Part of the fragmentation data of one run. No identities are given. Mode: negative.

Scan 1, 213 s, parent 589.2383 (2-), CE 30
STRONG (>10%): [128.0355,146.0455,229.1308,261.1234,436.2558,495.1369,513.1467,545.2769,559.2888,567.3543,664.3689,1063.4878,1081.5055,1082.5057]

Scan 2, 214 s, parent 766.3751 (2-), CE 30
STRONG (>10%): [186.0886,257.1250,523.7481,600.3095,664.3220,693.8566,694.3561,713.8452,766.3746,1201.6199,1202.6241,1231.6327,1418.7345,1419.7273]

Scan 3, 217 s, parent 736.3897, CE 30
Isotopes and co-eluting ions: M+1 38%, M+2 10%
STRONG (>10%): [501.2832,616.3467]
WEAK (<10%): [114.0562,308.1725,324.1929,400.2705,457.2952,459.2726,483.2730,531.2941,574.3359,617.3492,646.3557,736.3917]

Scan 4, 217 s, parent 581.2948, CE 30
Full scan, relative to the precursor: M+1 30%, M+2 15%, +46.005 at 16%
STRONG (>10%): [78.9591,96.9702,127.0513,187.0729,240.1358,537.3009,551.3066,581.2912]
WEAK (<10%): [74.0246,128.0364,130.0873,221.9679,227.1410,357.1795]

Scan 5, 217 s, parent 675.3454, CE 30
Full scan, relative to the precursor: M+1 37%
STRONG (>10%): [78.9591,96.0090,96.9693,114.0560,127.0515,128.0355,185.0563,200.1416,232.1087,261.1266,297.1564,559.3436,657.2737,660.2701]

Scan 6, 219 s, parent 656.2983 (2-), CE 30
STRONG (>10%): [161.0455,552.2681,552.7697,633.2943,633.7957,973.5016,1105.5435,1106.5459,1267.5940]
WEAK (<10%): [221.0666,974.5057,1087.5355,1088.5356,1268.6031]

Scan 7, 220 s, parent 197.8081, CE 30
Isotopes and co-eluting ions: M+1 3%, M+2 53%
STRONG (>10%): [160.8422,162.8393,197.8082]

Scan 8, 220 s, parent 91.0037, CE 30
STRONG (>10%): [44.9982]

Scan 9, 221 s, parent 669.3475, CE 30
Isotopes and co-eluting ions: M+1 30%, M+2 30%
STRONG (>10%): [78.9592,127.0527,128.0354,566.8860,625.3250,639.3323]

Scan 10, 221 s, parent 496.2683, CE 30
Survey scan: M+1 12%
STRONG (>10%): [451.3289]
WEAK (<10%): [116.0719,130.0876,184.0735,225.1611,328.2149,454.2290]

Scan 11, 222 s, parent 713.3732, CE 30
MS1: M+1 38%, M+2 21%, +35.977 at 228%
STRONG (>10%): [534.2941,551.3197,593.3306]
WEAK (<10%): [227.1400,324.1927,517.2679,520.3152,532.3187,536.3123,550.3270,575.3196,594.3352,623.3417,713.3638]

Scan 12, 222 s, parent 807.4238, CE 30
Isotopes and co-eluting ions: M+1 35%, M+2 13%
STRONG (>10%): [89.0248,128.0359,226.9432,251.2610,255.0552,375.7936,446.7774,771.3342,772.4185]

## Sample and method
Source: Lacticaseibacillus casei
Instrument: Thermo Orbitrap Exploris 120
Dose: 1.5 mM
Medium: MRS
Material: bacterial cells
Treatment: hydrogen peroxide oxidative stress
Time: 2 hours
Genotype: evolved strain
Method: negative ion mode, reversed phase
Study: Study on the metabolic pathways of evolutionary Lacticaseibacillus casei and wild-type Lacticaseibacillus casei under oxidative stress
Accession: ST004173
